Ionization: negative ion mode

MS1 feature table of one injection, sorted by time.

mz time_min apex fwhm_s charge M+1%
218.865 5.05 8.1e0 3 - -
783.245 5.05 3.0e0 5 - -
759.255 5.06 1.3e1 4 - -
134.988 5.07 8.5e0 4 - -
999.374 5.07 5.1e0 3 - -
178.979 5.07 9.1e0 8 - -
749.262 5.07 7.1e0 5 - -
115.923 5.08 1.6e1 5 - -
115.920 5.09 2.0e1 9 - -
146.936 5.09 1.1e1 4 - -
187.854 5.09 5.1e0 5 - -
389.129 5.10 2.8e1 3 - -
732.071 5.10 9.1e0 4 - -
207.026 5.11 2.6e1 3 - -
114.938 5.11 1.0e1 5 - -
403.122 5.12 1.5e1 3 - -
119.051 5.12 1.0e1 4 - -
165.904 5.12 7.0e0 4 - -
657.106 5.13 2.1e1 4 - -
610.095 5.13 1.7e1 2 - -
100.931 5.13 1.2e1 12 - -
427.105 5.14 2.1e1 5 - -
611.103 5.14 2.1e1 3 - -
517.114 5.14 8.1e0 7 - -
123.903 5.14 5.1e0 5 - -
112.981 5.14 4.1e0 4 - -
811.260 5.15 4.1e0 6 - -
714.093 5.15 3.0e0 3 - -
730.039 5.16 2.3e1 6 - -
145.929 5.16 1.6e1 5 - -
118.928 5.16 5.1e0 3 - -
450.089 5.17 1.5e1 3 - -
853.285 5.17 1.0e1 5 - -
210.948 5.17 3.0e0 6 - -
134.985 5.18 1.2e1 8 - -
821.319 5.18 7.2e0 5 - -
217.856 5.18 6.1e0 7 - -
873.292 5.18 4.1e0 4 - -
535.319 5.19 1.0e1 4 - -
190.931 5.19 8.1e0 5 - -
105.932 5.19 4.1e0 4 - -
162.982 5.20 1.1e1 6 - -
535.172 5.20 9.1e0 2 - -
183.014 5.23 1.6e1 5 - -
112.985 5.23 8.1e0 3 - -
164.048 5.23 5.1e0 4 - -
995.331 5.24 1.2e1 4 - -
162.986 5.25 1.3e1 4 - -
121.029 5.25 8.1e0 3 - -
763.287 5.26 8.6e0 5 - -
164.048 5.26 5.1e0 4 - -
115.921 5.27 2.4e1 13 - -
117.926 5.27 1.3e1 4 - -
730.060 5.27 1.3e1 6 - -
385.143 5.28 2.6e1 5 - -
805.263 5.28 9.1e0 5 - -
387.157 5.28 4.1e0 3 - -
134.991 5.29 9.1e0 3 - -
190.928 5.29 8.1e0 3 - -
172.871 5.29 4.1e0 4 - -
577.005 5.30 2.6e1 4 - -
759.241 5.30 1.6e1 3 - -
118.945 5.30 4.1e0 4 - -
145.929 5.31 1.2e1 9 - -
173.874 5.31 1.1e1 4 - -
696.236 5.32 6.1e0 6 - -
807.309 5.32 6.1e0 3 - -
102.949 5.33 2.6e1 14 - -
115.006 5.33 3.0e0 3 - -
146.893 5.34 3.0e0 6 - -
440.175 5.35 1.0e1 4 - -
823.304 5.35 9.1e0 4 - -
174.865 5.35 8.1e0 4 - -
743.279 5.35 7.1e0 4 - -
133.009 5.36 7.6e0 6 - -
178.985 5.36 7.5e0 4 - -
757.220 5.37 2.0e1 5 - -
758.236 5.37 9.1e0 3 - -
730.047 5.38 1.3e1 5 - -
162.981 5.38 1.2e1 6 - -
895.353 5.39 7.1e0 5 - -
732.003 5.39 3.0e0 4 - -
759.242 5.40 1.5e1 4 - -
103.919 5.40 1.3e1 7 - -
469.777 5.40 7.3e0 3 - -
615.210 5.40 6.3e0 4 - -
146.938 5.40 2.2e1 5 - -
115.919 5.40 1.8e1 7 - -
117.929 5.40 1.3e1 15 - -
101.942 5.40 4.1e0 4 - -
176.844 5.40 3.5e0 7 - -
179.103 5.41 3.0e1 5 - -
484.070 5.41 2.5e1 5 - -
825.330 5.41 8.9e0 3 - -
654.152 5.41 4.1e0 4 - -
223.100 5.42 3.1e1 6 - -
100.931 5.42 1.2e1 9 - -
502.161 5.42 8.1e0 4 - -
501.168 5.43 2.9e1 5 - -
599.074 5.43 1.5e1 2 - -
699.263 5.43 1.0e1 4 - -
693.096 5.44 1.6e1 4 - -
125.899 5.44 4.1e0 5 - -
690.081 5.45 2.8e1 5 - -
681.373 5.45 2.6e1 5 - -
607.155 5.45 8.1e0 4 - -
206.971 5.45 1.4e1 4 - -
735.086 5.45 5.1e0 4 - -
183.020 5.46 1.4e1 4 - -
692.106 5.46 1.2e1 5 - -
128.931 5.47 8.1e0 4 - -
983.390 5.48 4.1e0 5 - -
731.058 5.49 5.1e0 3 - -
172.874 5.49 5.1e0 4 - -
135.898 5.49 3.0e0 3 - -
123.898 5.50 5.1e0 7 - -
787.268 5.51 4.1e0 3 - -
223.050 5.52 7.1e0 4 - -
867.274 5.52 4.1e0 6 - -
112.986 5.53 1.2e1 5 - -
759.240 5.53 8.1e0 5 - -
501.161 5.54 1.6e1 4 - -
183.017 5.54 1.6e1 5 - -
147.895 5.54 6.1e0 4 - -
125.098 5.54 5.1e0 5 - -
659.262 5.55 4.1e0 3 - -
102.950 5.56 2.9e1 13 - -
133.009 5.57 9.1e0 3 - -
145.928 5.60 1.2e1 10 - -
183.014 5.61 1.4e1 4 - -
206.974 5.62 1.8e1 19 - -
162.982 5.62 1.3e1 6 - -
554.100 5.62 4.1e0 6 - -
101.933 5.63 5.6e0 4 - -
577.156 5.64 1.5e1 4 - -
100.936 5.64 1.0e1 4 - -
217.857 5.65 8.1e0 6 - -
762.210 5.66 3.0e0 4 - -
146.938 5.67 1.8e1 5 - -
144.930 5.67 8.0e0 4 - -
118.934 5.67 7.1e0 3 - -
181.117 5.68 2.1e1 4 - -
146.942 5.68 1.2e1 3 - -
190.929 5.68 1.0e1 4 - -
112.986 5.68 1.0e1 7 - -
746.308 5.68 5.1e0 4 - -
133.015 5.69 5.1e0 11 - -
835.347 5.70 2.4e1 3 - -
118.992 5.70 8.7e0 5 - -
484.064 5.70 8.1e0 5 - -
144.923 5.71 7.1e0 9 - -
427.162 5.73 2.8e1 4 - -
521.331 5.73 1.8e1 3 - -
101.938 5.73 6.1e0 9 - -
217.866 5.73 5.6e0 8 - -
223.062 5.75 2.6e1 7 - -
577.150 5.75 1.0e1 5 - -
614.162 5.75 9.1e0 4 - -
114.931 5.75 8.1e0 3 - -
102.949 5.76 2.7e1 33 - -
808.020 5.77 9.1e0 6 - -
205.049 5.78 3.0e0 3 - -
190.921 5.78 1.1e1 4 - -
180.982 5.79 5.1e0 6 - -
100.935 5.80 1.6e1 8 - -
115.919 5.82 2.7e1 22 - -
115.922 5.83 2.8e1 17 - -
839.338 5.83 2.2e1 4 - -
521.332 5.84 1.9e1 3 - -
114.936 5.84 5.1e0 5 - -
757.235 5.85 1.5e1 8 - -
837.318 5.85 1.3e1 6 - -
134.991 5.85 9.1e0 4 - -
820.311 5.85 5.1e0 5 - -
663.262 5.86 1.9e1 4 1 64
178.978 5.86 1.8e1 5 - -
103.917 5.86 1.5e1 9 - -
144.928 5.86 8.1e0 3 - -
101.933 5.86 8.1e0 3 - -
146.940 5.87 1.7e1 8 - -
125.925 5.87 7.1e0 5 - -
565.337 5.87 5.1e0 5 - -
125.875 5.89 8.6e0 3 - -
118.997 5.89 5.2e0 7 - -
145.935 5.89 1.0e1 11 - -
100.931 5.90 1.5e1 7 - -
677.129 5.90 1.1e1 4 - -
123.898 5.91 5.1e0 7 - -
809.320 5.92 1.4e1 4 - -
174.876 5.92 1.4e1 5 - -
491.101 5.92 7.1e0 5 - -
103.917 5.94 1.0e1 6 - -
178.978 5.95 1.1e1 5 - -
162.976 5.95 1.1e1 3 - -
125.875 5.96 9.2e0 4 - -
555.042 5.96 5.8e0 4 - -
117.923 5.97 1.3e1 3 - -
187.854 5.97 5.1e0 6 - -
146.937 5.98 1.8e1 6 - -
677.270 5.98 1.7e1 8 - -
